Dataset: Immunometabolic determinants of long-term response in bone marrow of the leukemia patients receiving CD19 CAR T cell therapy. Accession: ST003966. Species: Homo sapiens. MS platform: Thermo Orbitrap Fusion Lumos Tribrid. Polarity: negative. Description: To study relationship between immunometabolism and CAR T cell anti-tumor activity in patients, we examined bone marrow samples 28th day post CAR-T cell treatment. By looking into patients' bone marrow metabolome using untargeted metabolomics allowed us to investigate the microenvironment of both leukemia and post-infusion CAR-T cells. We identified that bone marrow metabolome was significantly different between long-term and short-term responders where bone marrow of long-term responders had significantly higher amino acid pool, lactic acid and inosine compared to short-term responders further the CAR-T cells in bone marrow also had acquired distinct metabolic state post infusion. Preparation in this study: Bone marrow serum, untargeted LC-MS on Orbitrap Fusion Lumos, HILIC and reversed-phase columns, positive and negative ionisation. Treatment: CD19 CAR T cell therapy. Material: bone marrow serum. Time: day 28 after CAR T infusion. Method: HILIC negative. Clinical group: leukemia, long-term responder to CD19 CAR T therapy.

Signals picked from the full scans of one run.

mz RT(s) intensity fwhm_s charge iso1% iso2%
103.043 305 1.1e5 9 - - -
622.373 305 7.2e4 13 - - -
224.069 305 7.0e4 19 - - -
106.041 305 6.6e5 24 - - -
185.043 305 1.2e5 15 - - -
178.296 307 1.5e5 2 - - -
484.365 307 8.7e4 6 - - -
109.041 307 9.7e5 4 - - -
342.968 307 8.7e4 24 - - -
129.056 308 3.9e5 3 - - -
120.020 308 1.9e5 39 - - -
110.036 309 9.8e4 18 - - -
495.273 309 8.6e4 19 - - -
341.966 310 5.6e5 31 - - -
183.052 310 4.7e5 10 - - -
164.058 310 2.8e5 11 - - -
271.999 310 2.5e5 17 1 13 -
537.332 310 1.7e5 27 - - -
291.033 310 1.0e5 23 - - -
154.099 310 2.5e5 37 - - -
407.169 310 1.5e5 36 1 27 -
287.979 310 7.8e4 5 - - -
271.082 310 7.2e4 23 - - -
106.041 311 7.1e5 9 - - -
277.217 312 7.2e4 12 - - -
279.614 313 7.0e4 9 - - -
356.263 314 1.1e5 3 - - -
171.139 314 1.0e5 8 - - -
311.061 315 1.3e5 9 - - -
225.186 315 1.4e5 5 - - -
787.598 316 2.7e5 4 1 45 29
354.248 316 7.0e4 2 - - -
554.367 317 1.2e5 8 - - -
552.331 317 4.8e5 20 1 29 -
687.545 317 1.4e5 4 1 45 -
759.567 318 1.1e6 3 1 48 -
747.567 318 1.3e5 3 1 43 -
223.170 318 1.1e5 3 - - -
685.530 318 1.1e5 3 - - -
432.312 318 4.8e5 3 1 33 -
328.232 318 1.5e5 3 1 27 -
137.036 318 1.1e5 13 - - -
733.551 319 3.4e5 3 1 46 -
395.144 319 9.1e4 6 - - -
540.368 319 2.0e5 15 - - -
466.331 319 1.0e5 10 - - -
159.030 319 9.7e4 59 - - -
731.536 319 8.9e4 3 - - -
198.065 319 8.8e4 9 - - -
500.279 320 5.2e5 7 1 27 -
232.028 320 4.8e5 7 1 11 -
526.316 320 3.0e5 4 1 23 -
157.062 320 2.8e5 16 - - -
524.279 320 1.9e5 36 1 32 -
286.152 320 8.8e4 14 - - -
260.064 320 8.5e4 6 - - -
492.346 320 8.4e4 5 - - -
566.383 321 2.0e5 6 1 34 -
172.958 321 1.8e5 8 - - -
112.989 321 2.7e5 28 1 12 -
310.116 321 9.2e4 8 - - -
465.286 321 8.8e4 4 - - -
226.057 322 2.2e5 8 - - -
564.368 322 1.4e5 4 - - -
197.155 322 8.7e4 4 - - -
335.116 322 4.6e5 8 1 16 -
218.046 322 1.3e5 12 - - -
173.046 322 1.1e5 14 - - -
327.145 322 1.1e5 14 - - -
143.035 322 1.1e5 15 - - -
262.986 322 1.1e5 6 - - -
157.037 323 6.7e5 7 - - -
206.067 323 4.8e5 10 - - -
251.077 323 4.3e5 15 - - -
248.080 323 1.3e5 10 2 32 -
452.279 323 9.9e5 8 1 25 4
476.279 323 8.6e5 8 1 26 -
464.315 323 5.8e5 4 1 26 -
196.048 323 2.2e5 9 - - -
300.200 323 2.0e5 3 1 27 -
253.093 323 1.6e5 16 - - -
464.269 323 1.3e5 3 - - -
245.103 323 9.5e4 19 - - -
173.118 323 8.9e4 44 - - -
497.168 323 8.1e4 4 - - -
129.019 324 4.2e5 18 - - -
447.333 324 3.4e5 12 1 27 -
419.302 324 1.6e5 12 - - -
334.119 324 1.3e5 7 - - -
186.114 324 1.1e5 18 - - -
204.034 324 8.7e4 7 - - -
171.066 324 7.8e4 67 - - -
187.098 324 7.5e4 18 - - -
217.042 324 1.0e6 11 - - -
207.086 324 7.8e5 5 1 12 -
206.082 324 6.9e5 5 - - -
209.067 324 2.0e5 13 - - -
457.244 324 1.7e5 13 1 36 -
114.031 324 9.9e4 5 - - -
157.051 324 9.4e4 15 - - -
